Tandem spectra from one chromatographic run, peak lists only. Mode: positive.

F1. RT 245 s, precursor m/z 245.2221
46.069:54,55.937:10,67.057:11,71.929:4,72.939:64,79.055:4,81.071:15,84.962:5,85.065:4,87.046:4,87.959:8,91.056:6,95.086:20,96.963:6,101.958:9,102.948:13,105.072:3,113.965:100,115.039:7,117.067:3,128.949:16,147.120:14,155.001:11,165.127:3,183.137:17,185.950:5,200.167:12,235.053:5

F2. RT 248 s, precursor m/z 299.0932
107.051:10,236.163:5,268.029:23,269.056:15,283.061:100,284.065:46,299.097:50

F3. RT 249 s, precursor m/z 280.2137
46.069:35,122.033:9,149.024:100,150.027:77

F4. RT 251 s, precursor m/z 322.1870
55.059:44,59.052:33,69.035:56,73.067:7,83.049:56,83.059:10,87.043:10,88.072:5,101.060:100,115.077:23,119.071:32,169.081:28

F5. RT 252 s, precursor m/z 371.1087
73.048:41,149.045:9,149.099:7,155.103:8,250.980:11,265.015:7,267.000:75,267.060:7,267.079:7,270.052:5,295.058:100,299.063:5,353.100:13,355.072:48

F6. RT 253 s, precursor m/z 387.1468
77.039:14,81.071:7,95.084:23,103.051:16,123.045:94,147.038:9,151.031:5,189.052:42,203.030:16,249.082:12,287.147:26,311.099:10,313.072:20,323.089:28,326.132:14,369.132:100

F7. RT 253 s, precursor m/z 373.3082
73.048:10,81.031:5,93.074:6,107.090:6,109.103:5,121.102:5,137.023:26,153.018:5,157.086:5,175.044:6,181.050:4,185.128:4,187.151:18,193.085:15,217.054:8,237.112:9,250.967:5,267.006:5,269.003:19,271.062:7,275.186:7,275.207:12,293.221:27,297.070:30,310.236:27,310.244:19,327.119:100,357.070:22

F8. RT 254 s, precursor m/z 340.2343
45.036:15,45.039:9,55.058:20,73.030:65,89.059:85,101.097:40,133.085:28,145.125:100,189.151:31,195.117:9,239.142:10,295.202:46,295.217:23,340.233:50

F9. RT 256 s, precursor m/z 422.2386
46.068:100,69.036:26,80.051:4,119.077:9,155.059:10,155.070:21,281.088:35,291.131:21,291.152:21

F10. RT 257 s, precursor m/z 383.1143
59.051:27,123.045:21,137.059:6,147.048:10,177.055:4,189.098:11,205.074:15,205.088:17,213.089:8,219.034:14,221.088:12,241.084:12,254.054:8,269.069:9,269.084:50,295.120:18,297.071:9,297.089:18,322.091:31,323.133:14,326.153:24,327.123:62,335.098:10,353.064:15,355.118:100,383.112:47

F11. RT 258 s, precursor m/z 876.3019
145.031:6,147.043:6,177.042:3,177.056:20,221.081:7,251.091:11,349.093:16,397.116:5,397.130:5,423.145:5,427.142:13,569.165:76,599.171:41,621.178:6,841.202:9,841.274:100

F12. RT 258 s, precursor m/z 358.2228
46.069:14,80.051:100,91.057:13,107.084:3,147.042:11,152.063:15,341.090:46

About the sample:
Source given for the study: unidentified soil organisms
Instrument: TripleTOF 5600
Method: positive mode, TripleTOF 5600
Material: soil
Data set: Nitrogen deposition soil samples
